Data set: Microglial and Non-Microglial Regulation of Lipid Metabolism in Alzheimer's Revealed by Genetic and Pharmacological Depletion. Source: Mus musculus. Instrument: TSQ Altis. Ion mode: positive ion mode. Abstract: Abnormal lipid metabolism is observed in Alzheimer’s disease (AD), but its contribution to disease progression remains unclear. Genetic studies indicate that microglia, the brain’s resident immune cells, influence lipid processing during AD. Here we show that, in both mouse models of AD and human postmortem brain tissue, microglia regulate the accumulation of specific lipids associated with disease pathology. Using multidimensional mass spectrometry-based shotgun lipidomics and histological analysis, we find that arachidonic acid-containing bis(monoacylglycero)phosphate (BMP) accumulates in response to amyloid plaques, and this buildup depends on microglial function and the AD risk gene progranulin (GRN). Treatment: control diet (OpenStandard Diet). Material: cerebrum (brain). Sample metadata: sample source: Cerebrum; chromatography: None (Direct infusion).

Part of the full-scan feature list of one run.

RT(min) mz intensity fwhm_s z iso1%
0.03 359.2 2.1e5 4 - -
0.03 201.0 1.8e5 6 1 15
0.03 262.1 1.5e5 6 - -
0.03 360.1 1.3e5 5 - -
0.03 162.0 1.2e5 4 - -
0.03 361.1 8.8e4 6 - -
0.03 428.1 8.8e4 4 - -
0.03 324.1 7.9e4 4 - -
0.03 576.2 4.7e4 4 - -
0.05 312.2 2.9e5 4 - -
0.05 309.1 2.4e5 4 - -
0.05 425.2 1.2e5 4 - -
0.05 164.0 1.1e5 4 - -
0.05 473.3 1.1e5 5 - -
0.05 212.1 8.9e4 4 - -
0.05 308.1 5.8e4 5 - -
0.05 374.1 3.4e4 4 - -
0.06 337.0 2.5e6 3 1 17
0.06 275.1 3.6e5 4 1 20
0.06 277.0 1.8e5 5 - -
0.06 485.7 1.4e5 5 - -
0.06 595.4 1.1e5 5 1 49
0.06 543.2 9.9e4 6 - -
0.06 486.4 8.3e4 5 - -
0.06 520.2 7.0e4 4 - -
0.06 416.7 6.3e4 5 - -
0.06 373.1 6.0e4 5 - -
0.06 557.9 5.0e4 5 - -
0.06 545.1 4.9e4 4 - -
0.06 557.3 4.0e4 5 - -
0.06 586.3 3.7e4 5 - -
0.06 470.2 3.5e4 5 - -
0.08 239.0 7.9e5 4 - -
0.08 299.1 1.6e5 4 - -
0.08 459.2 1.3e5 8 - -
0.08 471.3 1.1e5 4 - -
0.08 525.3 1.1e5 4 - -
0.08 420.2 8.3e4 5 - -
0.08 536.2 6.5e4 5 - -
0.08 401.9 5.5e4 4 - -
0.08 318.0 5.4e4 4 - -
0.08 402.3 5.0e4 6 - -
0.08 378.3 4.6e4 4 - -
0.08 435.9 3.6e4 7 - -
0.09 349.1 2.8e6 4 1 13
0.09 153.0 3.8e5 4 - -
0.09 265.1 2.9e5 4 1 10
0.09 159.0 2.9e5 4 - -
0.09 269.1 2.6e5 5 - -
0.09 319.0 2.4e5 3 - -
0.09 273.1 2.1e5 4 - -
0.09 271.1 1.9e5 4 1 27
0.09 343.1 1.3e5 6 - -
0.09 502.3 1.0e5 5 - -
0.09 503.1 9.4e4 5 - -
0.09 270.2 8.5e4 5 - -
0.09 403.2 7.4e4 8 - -
0.09 538.5 6.3e4 5 - -
0.09 597.3 5.8e4 5 - -
0.09 554.3 4.4e4 5 - -
0.09 232.1 4.3e4 5 - -
0.09 555.3 4.0e4 6 - -
0.09 569.9 3.8e4 5 - -
0.09 553.9 3.5e4 5 - -
0.11 229.0 2.1e6 4 1 9
0.11 321.1 6.8e5 6 - -
0.11 367.2 4.2e5 3 - -
0.11 323.1 4.1e5 4 - -
0.11 325.1 3.4e5 3 1 34
0.11 395.2 2.6e5 4 1 23
0.11 368.1 2.2e5 5 - -
0.11 324.1 1.6e5 4 - -
0.11 297.0 1.4e5 4 - -
0.11 295.1 1.3e5 4 - -
0.11 320.1 1.1e5 5 - -
0.11 478.3 7.9e4 5 - -
0.11 410.2 7.0e4 7 - -
0.11 176.0 6.3e4 4 - -
0.11 477.2 5.6e4 5 - -
0.11 446.2 5.3e4 5 - -
0.11 452.3 4.9e4 12 - -
0.11 415.8 4.1e4 7 - -
0.11 188.0 3.2e4 5 - -
0.11 447.6 2.4e4 6 - -
0.11 497.8 2.3e4 8 - -
0.12 355.1 9.9e5 4 - -
0.12 366.1 9.1e5 4 - -
0.12 463.2 4.9e5 4 - -
0.12 460.2 4.6e5 5 - -
0.12 339.2 4.5e5 4 - -
0.12 461.2 4.1e5 4 - -
0.12 465.2 3.6e5 5 1 38
0.12 464.3 2.9e5 5 - -
0.12 354.2 2.4e5 4 - -
0.12 191.0 2.4e5 4 1 23
0.12 413.2 2.4e5 5 1 31
0.12 462.2 2.2e5 4 - -
0.12 237.0 2.2e5 4 1 13
0.12 184.0 2.1e5 4 - -
0.12 304.2 1.9e5 4 - -
0.12 428.2 1.9e5 5 - -
0.12 544.3 1.8e5 5 - -
0.12 551.4 1.7e5 6 - -
0.12 589.4 1.5e5 4 - -
0.12 495.2 1.3e5 7 - -
0.12 411.1 1.1e5 4 - -
0.12 546.1 7.7e4 8 - -
0.12 412.4 5.3e4 4 - -
0.12 543.6 5.2e4 6 - -
0.12 498.3 5.0e4 5 - -
0.12 499.1 4.9e4 6 1 35
0.12 484.2 4.7e4 5 - -
0.12 455.4 4.7e4 5 - -
0.12 579.9 4.3e4 6 - -
0.12 268.1 3.6e4 6 - -
0.12 278.1 3.1e4 7 - -
0.12 190.0 3.0e4 5 - -
0.12 581.4 2.4e4 5 - -
0.12 475.4 2.4e4 5 - -
0.14 223.1 5.1e5 4 - -
0.14 510.3 4.7e5 5 1 21
0.14 309.0 3.8e5 4 - -
0.14 381.2 3.0e5 5 1 17
0.14 570.3 2.1e5 5 - -
0.14 253.1 2.1e5 5 - -
0.14 206.0 1.9e5 4 - -
0.14 416.2 1.6e5 9 1 45
0.14 307.1 1.4e5 4 - -
0.14 442.3 1.4e5 5 1 38
0.14 308.1 1.2e5 5 - -
0.14 207.0 1.2e5 5 - -
0.14 330.1 1.2e5 5 - -
0.14 252.1 1.0e5 4 - -
0.14 282.1 9.8e4 3 - -
0.14 573.2 8.2e4 5 - -
0.14 482.2 8.0e4 5 - -
0.14 198.0 7.5e4 5 - -
0.14 568.3 6.9e4 4 - -
0.14 532.4 6.7e4 3 - -
0.14 160.0 6.3e4 5 - -
0.14 569.0 5.5e4 6 - -
0.14 453.2 5.1e4 10 1 47
0.14 500.4 4.9e4 9 - -
0.14 210.0 4.8e4 4 - -
0.14 499.6 4.6e4 6 - -
0.14 256.1 4.0e4 6 - -
0.14 515.9 3.0e4 7 - -
0.14 452.0 2.3e4 9 - -
0.15 273.1 2.9e5 5 - -
0.15 524.2 2.6e5 5 1 28
0.15 467.2 1.9e5 5 1 36
0.15 250.0 9.9e4 4 - -
0.15 489.2 9.3e4 5 - -
0.15 170.0 9.3e4 7 - -
0.15 402.2 8.7e4 4 - -
0.15 484.7 4.2e4 4 - -
0.15 537.1 3.8e4 7 - -
0.15 373.7 2.5e4 7 - -
0.15 584.2 2.2e4 7 - -
0.15 490.9 2.1e4 5 - -
0.15 503.7 1.8e4 8 - -
0.15 529.7 1.7e4 8 - -
0.15 315.6 1.6e4 9 - -
0.17 293.1 3.2e5 4 - -
0.17 356.3 2.0e5 5 - -
0.17 508.2 1.8e5 5 - -
0.17 234.0 1.5e5 4 - -
0.17 473.2 1.2e5 4 - -
0.17 481.2 1.1e5 4 - -
0.17 345.1 9.1e4 5 1 24
0.17 507.3 8.4e4 8 - -
0.17 418.2 8.2e4 4 - -
0.17 472.3 5.4e4 4 - -
0.17 421.1 4.4e4 7 - -
0.17 204.0 1.7e4 5 - -
0.17 592.0 1.3e4 4 - -
0.18 327.1 1.9e6 4 1 20
0.18 325.2 5.2e5 4 - -
0.18 271.0 4.1e5 4 - -
0.18 544.3 3.2e5 3 - -
0.18 326.1 2.8e5 4 - -
0.18 545.3 2.6e5 4 - -
0.18 270.2 1.5e5 4 - -
0.18 419.2 1.4e5 5 - -
0.18 331.1 1.3e5 9 - -
0.18 490.2 1.2e5 5 - -
0.18 491.3 8.8e4 5 - -
0.18 553.7 5.4e4 4 - -
0.18 318.2 5.1e4 4 - -
0.18 202.1 3.4e4 4 - -
0.18 460.5 2.6e4 5 - -
0.20 245.0 4.7e5 5 1 17
0.20 379.2 2.9e5 6 - -
0.20 335.1 1.7e5 4 1 22
0.20 282.1 1.4e5 5 - -
0.20 298.1 1.2e5 4 - -
0.20 378.2 1.1e5 4 - -
0.20 437.1 8.9e4 4 - -
0.20 375.0 8.5e4 4 - -
0.20 521.2 8.5e4 5 - -
